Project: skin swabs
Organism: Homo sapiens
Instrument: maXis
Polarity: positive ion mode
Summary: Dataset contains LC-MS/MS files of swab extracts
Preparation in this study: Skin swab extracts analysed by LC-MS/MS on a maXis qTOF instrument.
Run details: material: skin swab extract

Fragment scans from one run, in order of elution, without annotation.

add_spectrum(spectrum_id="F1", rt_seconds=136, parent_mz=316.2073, peakList={102.0534: 20, 102.0913: 100, 114.1113: 38, 122.9525: 29, 172.0918: 8, 187.0945: 31, 187.1078: 41, 197.0970: 36, 213.1097: 26, 219.1101: 36, 227.1796: 32, 235.0908: 27, 255.1191: 37, 273.1363: 26, 280.0728: 45, 280.1161: 15, 282.1427: 31, 298.1532: 20, 298.2014: 28, 299.1585: 47, 303.1969: 26})

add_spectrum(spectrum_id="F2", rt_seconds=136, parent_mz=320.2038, peakList={129.0874: 10, 132.1008: 7, 150.1379: 11, 155.0669: 7, 159.1096: 15, 160.1105: 13, 187.1087: 17, 189.2085: 3, 201.1118: 78, 202.1157: 8, 203.1234: 5, 208.9529: 9, 213.0505: 9, 239.1418: 8, 248.1347: 10, 269.1427: 11, 275.0808: 11, 279.0269: 6, 300.1723: 13, 301.1615: 9, 301.2131: 6, 305.1846: 9, 306.1208: 6, 318.1480: 2, 320.2043: 100})

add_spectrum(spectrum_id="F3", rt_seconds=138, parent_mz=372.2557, peakList={89.0435: 3, 110.0716: 1, 113.0568: 3, 120.0830: 2, 129.1040: 3, 133.0841: 12, 170.1201: 2, 176.1245: 2, 177.1093: 3, 196.1257: 2, 250.1245: 2, 261.1340: 3, 264.1622: 2, 277.1070: 3, 283.1750: 4, 307.1751: 2, 308.1529: 3, 325.6729: 1, 326.1948: 2, 327.1573: 3, 327.2000: 81, 327.6883: 2, 328.1220: 1, 328.2003: 14, 330.1819: 3, 352.1786: 1, 352.4198: 1, 354.2074: 4, 355.1592: 4, 356.1688: 2, 357.1570: 3, 370.2085: 3, 370.2368: 2, 372.2586: 100})

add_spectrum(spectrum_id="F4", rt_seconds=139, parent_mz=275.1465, peakList={115.8404: 10, 120.0791: 27, 130.0476: 24, 132.1015: 24, 188.1234: 10, 205.0829: 22, 205.1219: 24, 210.1427: 30, 216.1607: 23, 223.0988: 34, 223.1378: 22, 239.1322: 12, 253.1657: 23, 257.1713: 24, 259.1129: 19, 275.1442: 100})

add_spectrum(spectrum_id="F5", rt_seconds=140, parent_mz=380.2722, peakList={75.0908: 9, 91.0528: 5, 140.1061: 9, 176.0855: 9, 187.1124: 10, 187.1436: 31, 188.1297: 15, 198.8569: 2, 205.1545: 61, 207.1557: 6, 225.1419: 9, 250.1697: 4, 257.0954: 5, 275.1345: 6, 277.0952: 6, 297.1211: 5, 317.2092: 24, 318.2046: 6, 318.2371: 8, 331.1676: 4, 335.2182: 100, 335.2889: 2, 336.2195: 31, 338.1775: 5, 343.1981: 8, 344.2097: 5, 356.2159: 6, 359.1960: 5, 363.1895: 8, 378.1785: 7})

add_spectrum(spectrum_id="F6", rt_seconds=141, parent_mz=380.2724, peakList={150.1236: 11, 187.1400: 26, 195.1275: 14, 205.1498: 11, 206.1545: 7, 213.0720: 5, 217.1170: 7, 230.0553: 5, 232.1189: 6, 233.0812: 7, 317.1994: 15, 318.1680: 7, 318.2032: 9, 321.1745: 7, 326.1076: 6, 333.1017: 8, 335.2147: 100, 336.2118: 10, 337.2153: 5, 339.0091: 7, 357.1575: 10, 363.0946: 7, 378.1385: 6, 378.1685: 7, 378.2143: 17, 378.2430: 20})

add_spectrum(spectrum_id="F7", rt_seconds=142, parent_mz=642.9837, peakList={81.0348: 100, 91.0523: 35, 93.0665: 38, 95.0482: 68, 125.0992: 37, 127.0513: 54, 127.0789: 50, 132.0865: 37, 136.0754: 37, 137.0616: 36, 163.0881: 37, 167.1038: 37, 192.1182: 38, 209.1282: 59, 211.1300: 41, 219.1414: 43, 245.1494: 39, 247.0852: 36, 263.1619: 49, 290.1730: 37, 291.1270: 37, 315.1703: 47, 315.1993: 52, 324.1899: 56, 334.1948: 43, 336.1172: 39, 357.1935: 41, 383.2234: 41, 474.7914: 36, 479.7792: 36, 484.3150: 35, 582.6694: 36, 586.4970: 41, 601.3597: 35, 616.3636: 64, 642.9783: 36})

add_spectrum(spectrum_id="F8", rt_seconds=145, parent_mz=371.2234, peakList={87.0422: 2, 89.0595: 8, 90.0623: 1, 91.0640: 2, 106.9901: 1, 114.0944: 2, 132.1018: 3, 133.0482: 1, 133.0852: 34, 134.0927: 2, 136.0747: 1, 139.0543: 2, 147.0627: 3, 151.0958: 2, 177.1114: 10, 179.1158: 2, 188.0795: 2, 191.0904: 1, 205.1224: 2, 215.1378: 1, 221.1408: 5, 239.1478: 2, 241.0823: 1, 253.0657: 2, 265.1657: 3, 279.0847: 2, 280.1314: 2, 281.1542: 1, 309.1844: 3, 315.1740: 1, 326.2214: 1, 327.1990: 7, 354.0713: 1, 354.2099: 1, 369.0940: 1, 371.2211: 100})

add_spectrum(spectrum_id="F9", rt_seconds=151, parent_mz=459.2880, peakList={116.0726: 7, 148.0409: 3, 158.0794: 3, 160.1010: 3, 187.0754: 2, 204.1219: 30, 205.1238: 2, 218.1366: 3, 228.1272: 4, 235.1391: 3, 248.1457: 17, 249.1474: 7, 253.1099: 4, 254.1637: 3, 264.1813: 8, 268.1303: 2, 292.1762: 15, 293.1785: 5, 294.1720: 3, 336.1975: 6, 380.2193: 3, 388.1497: 2, 395.2582: 4, 403.2390: 3, 412.2317: 3, 414.2752: 6, 415.2645: 4, 424.2581: 8, 425.1069: 3, 425.2494: 5, 442.2626: 100, 442.3591: 3, 443.2632: 21, 444.2105: 2, 444.2714: 4, 445.2540: 2})

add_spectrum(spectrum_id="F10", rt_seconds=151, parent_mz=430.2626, peakList={128.0720: 11, 133.0869: 17, 147.0637: 17, 162.0261: 8, 171.0779: 10, 184.0714: 10, 191.0888: 11, 205.0848: 10, 218.1341: 9, 221.0714: 10, 223.1302: 21, 227.0802: 13, 228.1196: 100, 229.1268: 14, 235.0527: 8, 245.9794: 9, 252.0307: 8, 270.1258: 10, 285.1543: 8, 296.1788: 9, 322.9540: 9, 325.1694: 8, 384.2049: 8, 385.2104: 65, 385.2640: 9, 385.6976: 11, 386.2084: 20, 394.2345: 9, 395.1956: 13, 402.2407: 9, 412.2498: 27, 413.2469: 12, 419.2399: 12, 428.2337: 12, 428.2634: 14, 430.2599: 99})

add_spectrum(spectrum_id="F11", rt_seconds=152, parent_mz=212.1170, peakList={119.0629: 7, 146.0187: 5, 167.0130: 9, 179.0886: 11, 195.0834: 13, 196.0963: 3, 212.1187: 100})

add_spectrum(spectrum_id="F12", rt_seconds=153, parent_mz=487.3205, peakList={108.0534: 17, 110.0720: 44, 174.1271: 15, 188.0742: 19, 204.1177: 24, 234.1327: 17, 235.0917: 20, 238.1849: 16, 242.1966: 21, 248.1082: 16, 248.1436: 24, 255.0950: 24, 270.1348: 20, 279.1635: 32, 282.1385: 17, 298.0155: 22, 299.1452: 15, 302.1382: 15, 305.1558: 16, 330.9356: 21, 366.1992: 16, 369.1789: 17, 371.1706: 19, 372.2340: 17, 376.0144: 17, 414.2140: 15, 432.0259: 17, 442.2681: 100, 451.1833: 15, 451.2260: 18, 469.2708: 17, 471.2840: 23, 472.2771: 31, 473.2759: 21, 480.2293: 31, 483.2420: 22})

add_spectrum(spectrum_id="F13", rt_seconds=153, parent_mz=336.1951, peakList={103.0725: 11, 112.0786: 12, 120.0768: 19, 131.0711: 16, 170.1144: 13, 185.1207: 8, 188.1299: 17, 189.1333: 22, 206.1422: 100, 207.1348: 14, 224.1475: 16, 242.1240: 18, 264.0854: 12, 269.0477: 8, 272.1820: 13, 284.1871: 10, 288.1662: 14, 290.1606: 8, 296.0311: 13, 318.1042: 14, 318.1939: 13, 319.1139: 2, 334.2301: 16, 334.3298: 12})

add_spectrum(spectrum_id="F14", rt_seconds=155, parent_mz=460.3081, peakList={87.0424: 1, 89.0562: 1, 103.0378: 1, 133.0862: 6, 163.0999: 1, 173.1298: 1, 175.0976: 1, 175.1190: 1, 177.1112: 3, 191.0961: 1, 219.1316: 1, 221.1417: 2, 228.1212: 1, 229.0370: 1, 229.1201: 1, 239.1496: 1, 254.1398: 1, 255.1261: 1, 265.1644: 1, 327.2045: 1, 352.2377: 1, 394.9788: 1, 397.2357: 1, 414.2719: 1, 415.2032: 1, 415.2528: 26, 416.2583: 6, 417.2614: 3, 439.2469: 1, 440.2416: 1, 442.2610: 2, 443.2186: 1, 443.2611: 1, 444.2338: 1, 458.2832: 1, 460.3110: 100})

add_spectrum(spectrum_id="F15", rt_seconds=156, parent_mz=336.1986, peakList={97.0996: 7, 151.0614: 7, 151.0928: 6, 158.9775: 7, 160.0375: 5, 170.1147: 13, 171.1220: 7, 172.1378: 6, 188.1289: 7, 189.1325: 8, 191.1095: 7, 192.0895: 11, 201.1111: 7, 204.0980: 8, 206.1370: 5, 215.1340: 19, 216.1151: 7, 216.1390: 6, 249.1535: 7, 262.1641: 4, 268.1183: 6, 272.2085: 10, 275.9672: 5, 277.1170: 7, 283.1425: 6, 289.0739: 6, 290.1964: 25, 302.1949: 8, 316.2053: 5, 317.1681: 4, 319.1246: 6, 319.2847: 5, 320.2881: 7, 332.9837: 6, 334.2269: 24, 336.2018: 100})

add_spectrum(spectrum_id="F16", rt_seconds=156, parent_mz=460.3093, peakList={89.0235: 1, 89.0589: 1, 110.0720: 1, 132.1011: 1, 136.0784: 1, 177.1070: 4, 177.1281: 1, 206.0974: 1, 221.1402: 3, 228.1279: 1, 230.0835: 1, 234.0872: 1, 235.1122: 1, 254.1329: 1, 255.1272: 3, 265.1630: 2, 276.7154: 1, 329.1434: 1, 341.2337: 1, 371.1946: 1, 371.2354: 3, 372.2318: 1, 382.8838: 1, 397.2226: 2, 415.2546: 32, 416.2486: 4, 417.2679: 2, 437.2660: 1, 442.2625: 10, 443.2220: 2, 443.2698: 2, 444.2108: 3, 444.2699: 1, 458.2279: 1, 458.2990: 2, 460.3114: 100})

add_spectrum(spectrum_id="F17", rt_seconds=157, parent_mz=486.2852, peakList={116.0624: 8, 116.1080: 10, 133.0831: 6, 145.0499: 7, 152.1402: 7, 160.0986: 9, 188.1356: 8, 204.1246: 46, 211.1401: 6, 220.1528: 11, 235.1106: 11, 248.1488: 63, 251.0869: 7, 251.1571: 6, 264.1819: 8, 265.1365: 8, 277.1196: 7, 281.0207: 6, 283.0029: 6, 283.1130: 9, 292.1722: 53, 299.0984: 6, 308.2035: 8, 336.2002: 47, 337.2018: 8, 352.2296: 9, 378.1583: 7, 428.2412: 9, 442.2642: 9, 458.3150: 10, 465.1852: 6, 469.2748: 10, 475.2269: 7, 475.3323: 8, 484.2130: 12, 486.2881: 100})

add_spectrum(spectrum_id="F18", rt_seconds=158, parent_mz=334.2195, peakList={120.0804: 1, 125.0966: 1, 130.0874: 1, 136.0788: 1, 144.9796: 1, 150.1285: 1, 164.0802: 1, 173.1295: 2, 174.1288: 1, 176.9922: 1, 202.1274: 1, 204.9303: 1, 215.1265: 48, 216.0499: 1, 216.1310: 7, 225.1331: 1, 226.1451: 1, 238.9967: 1, 253.1434: 1, 280.0801: 1, 281.1357: 1, 287.1031: 1, 297.1254: 1, 297.2059: 1, 298.2177: 2, 299.1517: 1, 299.1956: 1, 300.2068: 1, 312.0526: 1, 315.1888: 1, 316.2183: 1, 328.1184: 1, 332.1915: 1, 332.2110: 1, 334.2212: 100})

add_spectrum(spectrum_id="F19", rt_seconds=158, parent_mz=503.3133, peakList={89.0609: 9, 133.0913: 14, 166.0847: 9, 167.0714: 13, 169.0834: 9, 171.1150: 15, 174.1317: 9, 179.9718: 9, 204.1230: 25, 204.1553: 10, 219.1438: 12, 221.1365: 9, 228.1322: 11, 229.0197: 9, 237.1505: 13, 248.1469: 26, 257.1306: 9, 264.9713: 9, 267.1197: 9, 271.1159: 9, 279.1815: 10, 292.0538: 10, 292.1783: 27, 297.1906: 9, 300.2265: 10, 336.1968: 25, 439.1853: 10, 456.2795: 19, 458.3026: 16, 461.8692: 11, 465.1361: 9, 486.2962: 100, 487.3545: 9, 500.2982: 12, 501.2000: 9, 501.2486: 11})

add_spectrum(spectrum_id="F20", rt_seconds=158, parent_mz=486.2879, peakList={103.0367: 23, 149.0581: 21, 158.1260: 24, 160.0972: 23, 188.1254: 41, 201.1230: 24, 204.1240: 100, 228.1237: 25, 231.1284: 22, 232.0862: 21, 239.0886: 22, 242.1413: 21, 249.1548: 24, 256.1648: 27, 269.1257: 19, 281.1321: 30, 283.1216: 20, 292.1629: 26, 293.1797: 30, 294.1584: 23, 320.1894: 20, 336.1996: 41, 337.1130: 20, 351.1213: 23, 372.2046: 20, 384.2215: 21, 411.1730: 18, 414.2687: 34, 423.0205: 33, 429.1662: 27, 435.1661: 20, 444.2099: 21, 456.1461: 22, 468.2953: 29, 483.2729: 19, 486.2950: 60})

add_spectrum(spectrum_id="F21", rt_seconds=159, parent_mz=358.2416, peakList={103.0716: 16, 103.0929: 8, 124.9943: 12, 133.0850: 43, 141.1076: 14, 143.1079: 8, 147.1046: 25, 163.0922: 9, 169.0847: 13, 177.1084: 17, 177.1372: 5, 197.1164: 10, 201.1219: 9, 203.1070: 16, 213.1086: 10, 217.1367: 9, 219.0143: 8, 223.2020: 14, 224.0928: 16, 225.1511: 12, 228.1328: 12, 253.0914: 8, 261.2035: 13, 262.0838: 8, 272.0448: 13, 280.1565: 10, 287.1715: 14, 311.2033: 14, 312.0601: 8, 322.2011: 9, 324.0507: 5, 341.2162: 100, 342.1829: 11, 342.2235: 10, 356.2060: 59, 358.2409: 78})

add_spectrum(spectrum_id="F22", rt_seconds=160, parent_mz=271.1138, peakList={114.0624: 9, 149.0697: 7, 191.1012: 2, 207.0823: 8, 207.1455: 6, 211.0031: 8, 213.0066: 8, 213.1249: 9, 229.0073: 7, 229.0846: 9, 229.1871: 9, 229.2164: 6, 247.0304: 11, 252.1229: 2, 253.1913: 5, 255.1069: 5, 271.1161: 100})

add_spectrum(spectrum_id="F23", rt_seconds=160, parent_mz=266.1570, peakList={91.0431: 26, 139.0773: 16, 175.0906: 35, 213.1073: 28, 217.0436: 31, 221.1517: 20, 222.1576: 17, 231.1236: 100, 232.1268: 15, 232.1498: 5, 245.0378: 17, 258.1295: 29})

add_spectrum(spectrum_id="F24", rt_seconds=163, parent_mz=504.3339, peakList={89.0617: 11, 93.0567: 5, 103.0397: 12, 105.0326: 4, 133.0822: 4, 135.0926: 5, 175.0832: 4, 175.1138: 4, 181.0285: 6, 221.1387: 6, 237.1234: 5, 264.1697: 4, 286.1629: 4, 298.9870: 4, 309.1877: 7, 323.1753: 4, 327.1619: 4, 331.1224: 4, 338.1423: 4, 351.1971: 4, 367.1827: 6, 400.7115: 5, 401.2330: 5, 411.2383: 6, 418.2528: 4, 430.0973: 4, 459.2729: 14, 460.2794: 10, 467.1168: 4, 473.1442: 4, 483.1585: 5, 486.2823: 5, 487.2408: 14, 487.2952: 4, 497.5021: 6, 504.3359: 100})

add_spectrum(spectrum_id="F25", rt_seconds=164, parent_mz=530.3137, peakList={144.0691: 42, 183.0750: 26, 195.1175: 31, 220.1521: 33, 248.1556: 100, 251.1273: 25, 258.1655: 30, 267.0280: 30, 267.1540: 28, 292.1767: 24, 293.1820: 33, 306.1835: 24, 313.1976: 27, 329.2115: 44, 342.9582: 26, 358.1681: 33, 380.2238: 26, 412.2460: 25, 413.2456: 23, 426.6890: 37, 447.1958: 42, 447.8232: 43, 468.2803: 40, 473.2185: 23, 486.2970: 37, 487.2289: 39, 510.1321: 26, 511.2949: 32, 514.2795: 45, 515.0679: 24, 515.2324: 36, 527.3199: 26, 528.1968: 37, 528.2769: 26, 528.3745: 26, 530.3142: 72})

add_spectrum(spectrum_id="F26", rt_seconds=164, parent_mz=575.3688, peakList={110.0967: 23, 133.0852: 41, 141.0626: 21, 169.1325: 20, 179.0651: 19, 200.9641: 21, 208.0669: 16, 218.1357: 16, 233.1181: 18, 235.0688: 23, 262.1481: 18, 265.1740: 29, 269.1247: 24, 292.1750: 54, 298.1578: 17, 307.1197: 18, 315.1572: 18, 348.9447: 27, 363.1958: 17, 366.2159: 17, 367.1700: 18, 371.2442: 19, 378.2131: 20, 379.2314: 16, 381.2293: 16, 385.2423: 23, 399.1380: 23, 463.2372: 16, 479.6693: 25, 529.3135: 16, 530.3167: 100, 531.3222: 61, 540.3082: 18, 558.2855: 18, 560.3275: 35, 573.6314: 19})

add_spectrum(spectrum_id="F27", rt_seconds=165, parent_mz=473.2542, peakList={133.0811: 48, 145.0994: 30, 163.0503: 38, 177.1138: 35, 187.1100: 58, 188.1270: 37, 206.1338: 35, 214.0880: 39, 221.0956: 32, 225.1516: 46, 228.1222: 32, 231.0836: 46, 265.1421: 60, 268.1693: 41, 274.1212: 30, 280.1534: 36, 305.0130: 47, 309.1857: 44, 319.0600: 31, 320.2045: 38, 322.2409: 39, 335.1356: 35, 335.8876: 37, 341.1759: 36, 341.2240: 36, 371.2211: 33, 374.1264: 33, 431.1471: 32, 435.3392: 36, 452.2933: 38, 453.3446: 46, 454.3462: 100, 455.2384: 33, 457.2955: 33, 459.2767: 99, 471.1031: 81})

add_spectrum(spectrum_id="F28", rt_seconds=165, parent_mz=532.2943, peakList={89.0565: 15, 133.0835: 27, 161.0679: 12, 170.0568: 14, 203.0599: 14, 236.1180: 14, 246.1443: 14, 256.1049: 16, 261.1203: 13, 267.1141: 13, 271.1252: 12, 279.1475: 13, 281.1797: 12, 292.1580: 13, 297.1720: 11, 299.1583: 11, 316.1169: 12, 324.1924: 15, 325.1292: 12, 328.1711: 26, 337.8099: 11, 339.0865: 13, 353.1919: 15, 415.2508: 13, 432.1624: 14, 457.6917: 16, 478.1505: 12, 486.2941: 13, 487.2353: 11, 499.1659: 14, 516.2864: 12, 517.3101: 17, 518.9451: 23, 530.2482: 13, 530.3096: 16, 532.2975: 100})

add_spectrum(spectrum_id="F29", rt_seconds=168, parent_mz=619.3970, peakList={133.0840: 11, 184.9668: 10, 205.1168: 13, 207.0851: 12, 225.9323: 10, 228.1257: 12, 229.9589: 10, 229.9954: 12, 267.9353: 13, 268.1347: 12, 270.9845: 12, 277.1001: 11, 292.1692: 17, 302.1501: 15, 331.1697: 11, 336.2039: 48, 352.9516: 13, 380.2281: 14, 388.0774: 11, 393.9629: 12, 407.1333: 11, 413.9625: 19, 416.9511: 10, 424.2443: 27, 481.2976: 14, 511.8104: 10, 539.9974: 21, 545.3425: 11, 556.4874: 12, 573.6498: 17, 574.2759: 10, 574.3377: 100, 575.3487: 43, 596.0264: 13, 604.3525: 38, 619.3909: 20})

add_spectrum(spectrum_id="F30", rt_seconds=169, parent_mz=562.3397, peakList={103.0390: 6, 140.0695: 3, 147.0600: 4, 157.0826: 4, 161.0901: 4, 177.1102: 5, 179.0698: 3, 205.1161: 3, 263.1380: 3, 291.1186: 3, 302.1093: 3, 311.1704: 3, 313.1394: 3, 315.1293: 3, 320.1088: 3, 343.1418: 4, 354.1820: 3, 355.9741: 3, 357.2066: 3, 359.1455: 3, 376.1017: 3, 389.2287: 3, 406.2569: 4, 437.1833: 4, 481.3114: 3, 484.5416: 5, 517.2894: 6, 519.2467: 4, 519.2851: 5, 523.2836: 3, 535.3118: 3, 541.3022: 3, 544.3400: 3, 559.3986: 3, 560.3556: 6, 562.3400: 100})

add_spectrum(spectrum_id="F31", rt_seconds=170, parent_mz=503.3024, peakList={148.0575: 23, 155.0697: 21, 177.1135: 17, 189.0509: 19, 201.1238: 19, 221.0842: 28, 230.1121: 22, 247.1302: 12, 249.1282: 20, 251.0949: 16, 253.0471: 19, 265.1669: 32, 266.1514: 19, 271.0854: 24, 286.1096: 25, 289.1177: 24, 297.0862: 14, 317.1743: 12, 330.1365: 16, 335.1114: 20, 339.0679: 18, 339.1281: 24, 345.1497: 17, 351.0827: 15, 371.2198: 25, 389.1330: 24, 444.2039: 20, 457.7830: 27, 468.9602: 13, 471.0507: 37, 482.2569: 17, 484.2696: 19, 485.2315: 19, 486.2377: 19, 500.2375: 15, 503.2974: 100})

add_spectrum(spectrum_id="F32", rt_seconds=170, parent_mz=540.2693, peakList={133.0898: 23, 156.0729: 22, 158.0249: 19, 214.0419: 22, 248.9439: 21, 254.1202: 25, 267.1306: 17, 269.1570: 16, 278.0630: 22, 282.1261: 22, 282.1763: 21, 284.1518: 17, 288.0781: 20, 303.1249: 17, 311.0996: 20, 312.0607: 17, 313.0905: 18, 313.1099: 19, 325.2291: 23, 346.0374: 17, 349.1821: 28, 353.1484: 17, 372.2034: 17, 394.9836: 21, 398.1774: 16, 426.9753: 25, 446.2163: 17, 451.4854: 20, 454.3016: 16, 454.7029: 21, 481.2596: 83, 482.2727: 24, 499.7215: 24, 521.2783: 18, 538.2657: 18, 540.2699: 100})

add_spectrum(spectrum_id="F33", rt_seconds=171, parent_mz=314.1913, peakList={90.0639: 20, 97.0605: 24, 102.0884: 25, 111.0795: 25, 141.1650: 17, 149.0601: 21, 168.1502: 19, 175.1105: 19, 179.1010: 20, 184.2171: 19, 193.1534: 21, 217.1069: 21, 217.8323: 11, 221.1217: 22, 227.1575: 19, 243.1736: 15, 244.1272: 8, 245.0887: 22, 262.1595: 18, 263.1814: 20, 274.8888: 17, 280.1573: 16, 280.3494: 20, 295.1329: 18, 297.1554: 13, 306.2012: 16, 312.1167: 21, 312.1565: 31, 314.1959: 100})

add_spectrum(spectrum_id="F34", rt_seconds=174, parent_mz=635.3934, peakList={109.0159: 33, 114.0573: 29, 129.0966: 30, 131.0847: 36, 184.0927: 31, 247.1232: 31, 248.1448: 67, 256.0947: 29, 265.1900: 33, 268.1117: 34, 269.1495: 31, 297.1373: 38, 306.1842: 39, 313.1933: 44, 333.2055: 46, 336.1931: 94, 337.1970: 59, 350.2105: 44, 380.2234: 45, 396.2425: 30, 406.1820: 40, 415.2310: 36, 424.2653: 28, 438.2416: 31, 439.7326: 28, 467.0912: 38, 487.4861: 36, 496.1700: 33, 512.2944: 43, 546.3118: 30, 617.2226: 36, 617.6616: 29, 618.3616: 100, 619.3596: 50, 632.3011: 48, 632.3742: 52})

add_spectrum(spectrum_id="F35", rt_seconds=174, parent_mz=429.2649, peakList={89.0637: 29, 110.0688: 13, 127.0350: 24, 131.0721: 26, 133.0832: 30, 147.0993: 19, 175.1515: 27, 183.1158: 25, 197.0887: 18, 208.1334: 11, 212.0702: 17, 219.1290: 33, 226.1024: 15, 228.1264: 13, 229.1229: 38, 232.1065: 20, 243.1492: 18, 267.1462: 15, 279.1299: 13, 279.1640: 21, 280.1470: 16, 289.8251: 20, 295.1907: 12, 317.1313: 17, 325.1945: 17, 347.1762: 18, 369.1495: 13, 376.1667: 18, 377.1902: 30, 377.2360: 17, 386.1099: 19, 389.2006: 13, 391.9632: 15, 412.2348: 16, 413.2386: 100, 414.2439: 35})

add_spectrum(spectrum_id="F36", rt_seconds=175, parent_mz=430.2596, peakList={97.0298: 40, 124.9973: 32, 128.0690: 25, 139.0496: 36, 159.0464: 20, 219.1252: 30, 222.1805: 24, 223.1313: 29, 225.1131: 38, 228.1138: 92, 229.1012: 23, 230.1385: 21, 232.9437: 23, 249.1217: 33, 254.0872: 47, 258.0001: 31, 282.1341: 27, 299.1573: 27, 301.0961: 25, 317.1793: 37, 324.2156: 24, 324.9665: 30, 358.0978: 34, 386.1950: 21, 386.2470: 21, 389.1652: 24, 413.2380: 85, 413.3186: 31, 415.1818: 29, 415.2386: 24, 415.2673: 26, 415.3007: 28, 416.1676: 26, 428.0996: 23, 428.2462: 47, 430.2649: 100})

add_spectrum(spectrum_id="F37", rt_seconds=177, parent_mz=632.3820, peakList={89.0608: 14, 128.0957: 11, 132.0983: 10, 157.0903: 10, 167.0978: 13, 177.1127: 22, 186.0895: 12, 225.0889: 11, 233.1272: 9, 234.1516: 12, 236.9764: 9, 253.1104: 10, 306.1917: 10, 315.1140: 9, 350.1475: 9, 350.2211: 41, 351.2430: 16, 352.2451: 9, 394.2315: 19, 395.2437: 14, 397.2413: 9, 438.2780: 30, 503.3305: 9, 566.7780: 10, 571.2253: 19, 585.2865: 9, 591.3768: 14, 607.3702: 12, 610.2775: 12, 615.3151: 10, 615.3667: 9, 617.3262: 11, 618.3738: 13, 629.3113: 100, 630.3504: 22, 630.8232: 10})

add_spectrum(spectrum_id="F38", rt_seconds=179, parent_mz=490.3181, peakList={89.0590: 11, 133.0836: 10, 140.0326: 18, 147.0996: 10, 177.1105: 10, 206.1373: 7, 221.1404: 12, 229.0616: 10, 235.1267: 9, 239.0553: 15, 243.1191: 7, 255.0863: 10, 274.0894: 15, 277.0786: 11, 286.8390: 10, 308.1937: 12, 319.1562: 11, 352.1573: 8, 358.0547: 14, 383.9203: 11, 398.0230: 7, 413.2014: 10, 427.2566: 10, 428.1363: 8, 437.1775: 7, 444.2675: 15, 445.3065: 10, 473.2383: 12, 473.3009: 54, 473.3396: 17, 474.2968: 42, 483.2844: 9, 487.6774: 7, 488.2879: 14, 488.3380: 47, 490.3253: 100})

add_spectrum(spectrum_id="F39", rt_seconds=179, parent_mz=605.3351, peakList={103.0376: 53, 116.0678: 25, 117.0870: 28, 160.1029: 26, 161.0920: 27, 177.1089: 62, 191.0874: 42, 213.0963: 28, 218.0550: 26, 218.0889: 29, 221.1448: 37, 228.1340: 22, 229.1188: 24, 236.1776: 22, 252.1457: 30, 276.1347: 28, 293.0565: 33, 321.1518: 34, 325.1266: 27, 341.1310: 22, 343.2005: 29, 344.1511: 34, 360.1123: 22, 367.1893: 31, 382.1258: 22, 401.1483: 24, 407.1419: 32, 426.1822: 25, 441.2402: 27, 449.0507: 32, 451.2083: 33, 527.2726: 23, 591.3483: 30, 600.6477: 37, 601.8022: 39, 605.3436: 100})

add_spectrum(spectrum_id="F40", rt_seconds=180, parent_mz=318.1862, peakList={96.0839: 12, 97.0637: 12, 111.1212: 12, 124.0791: 17, 133.0673: 10, 133.0850: 9, 145.1031: 13, 147.8271: 8, 153.0913: 13, 157.0890: 13, 165.0931: 11, 169.1293: 15, 175.1039: 7, 188.1261: 79, 193.0442: 26, 193.1148: 12, 201.1070: 12, 209.1105: 12, 210.0693: 14, 212.1327: 15, 217.1553: 10, 229.1410: 100, 229.8373: 3, 230.1493: 21, 231.1423: 10, 235.0579: 9, 235.1683: 11, 240.8957: 9, 258.1493: 8, 259.1695: 18, 270.1998: 12, 284.1764: 14, 284.2782: 3, 299.0356: 9, 300.2152: 8, 318.1901: 24})
